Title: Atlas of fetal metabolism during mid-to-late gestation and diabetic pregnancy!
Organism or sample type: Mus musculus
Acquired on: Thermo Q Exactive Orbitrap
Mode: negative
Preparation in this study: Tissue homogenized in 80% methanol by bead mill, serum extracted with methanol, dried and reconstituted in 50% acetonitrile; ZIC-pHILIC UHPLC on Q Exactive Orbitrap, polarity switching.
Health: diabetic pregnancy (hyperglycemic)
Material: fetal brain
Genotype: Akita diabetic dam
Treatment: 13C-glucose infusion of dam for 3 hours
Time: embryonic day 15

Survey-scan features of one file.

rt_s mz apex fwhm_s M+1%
1376 488.873 6.3e4 20 -
1376 312.009 5.4e4 51 -
1376 494.864 4.0e4 17 -
1376 226.179 3.9e4 52 -
1376 134.971 3.5e4 55 -
1376 318.902 3.0e4 20 -
1376 316.905 2.8e4 20 -
1376 336.865 2.5e4 197 -
1376 207.010 2.1e4 24 -
1376 194.938 2.1e4 83 -
1376 361.257 2.0e4 23 -
1376 148.950 2.0e4 13 -
1376 428.870 1.9e4 13 -
1376 236.164 1.6e4 27 -
1376 430.868 1.5e4 17 -
1376 253.143 1.5e4 20 -
1376 388.889 1.3e4 30 -
1376 308.055 1.2e4 201 -
1376 525.969 1.2e4 62 -
1376 499.146 1.1e4 20 -
1376 257.237 1.1e4 17 -
1376 233.922 1.1e4 30 -
1380 235.180 1.0e5 23 15
1380 189.130 7.4e4 20 -
1380 247.180 3.2e4 20 -
1380 160.075 2.4e4 20 -
1380 248.164 1.9e4 23 -
1380 94.969 1.8e4 116 -
1380 166.045 1.7e4 58 -
1380 195.101 1.4e4 23 -
1380 156.953 1.1e4 41 -
1380 164.033 1.0e4 65 -
1383 205.158 4.3e4 24 -
1383 248.971 3.9e4 17 -
1383 208.933 2.6e4 45 -
1383 123.900 2.5e4 49 -
1383 133.064 2.5e4 20 -
1383 105.934 2.2e4 48 -
1383 336.325 2.2e4 20 -
1383 184.950 2.1e4 44 -
1383 160.909 2.0e4 31 -
1383 166.030 1.8e4 27 -
1383 329.286 1.7e4 23 -
1383 278.185 1.5e4 13 -
1383 176.841 1.2e4 13 -
1383 178.841 9.8e3 13 -
1386 182.954 5.8e4 100 -
1386 114.934 5.2e4 118 -
1386 235.952 3.9e4 38 -
1386 163.111 2.8e4 17 -
1386 167.117 2.6e4 30 -
1386 182.947 2.4e4 51 -
1386 158.910 2.4e4 24 -
1386 233.189 2.3e4 20 -
1386 182.981 2.3e4 61 -
1386 133.012 1.3e4 135 -
1386 219.209 1.2e4 27 -
1386 219.138 9.4e3 78 -
1389 183.079 1.5e4 14 -
1393 191.018 7.3e4 66 17
1393 120.043 2.2e4 38 -
1393 183.028 2.0e4 52 -
1393 200.910 1.3e4 122 -
1393 398.870 1.2e4 107 -
1393 140.010 1.2e4 93 -
1393 330.858 1.1e4 21 -
1396 343.061 3.0e4 74 -
1396 126.903 1.1e4 121 -
1400 182.936 8.0e4 55 -
1400 411.087 3.9e4 78 -
1400 184.933 2.4e4 45 -
1400 94.969 2.0e4 99 -
1400 94.976 1.1e4 70 -
1404 186.516 1.1e4 76 -
1407 182.970 5.7e4 404 -
1407 186.931 2.7e4 118 -
1407 182.896 2.6e4 25 -
1407 109.940 1.5e4 97 -
1407 510.872 9.4e3 56 -
1411 209.028 1.2e4 300 -
1414 139.005 4.0e4 287 -
1414 182.929 3.7e4 72 -
1414 184.951 2.3e4 70 -
1414 116.932 2.2e4 125 -
1418 184.987 2.6e4 29 -
1418 141.936 1.5e4 126 -
1422 121.028 2.0e5 955 -
1422 124.005 2.3e4 104 -
1422 335.900 1.2e4 158 -
1422 137.025 1.2e4 224 -
1425 184.936 6.3e4 132 -
1425 182.954 6.3e4 68 -
1425 184.967 4.4e4 18 -
1425 257.923 2.6e4 197 -
1425 275.933 2.3e4 207 -
1425 260.916 1.2e4 123 -
1429 336.896 4.6e4 139 30
1429 398.018 1.9e4 104 -
1429 358.878 1.9e4 164 -
1429 277.929 1.7e4 141 -
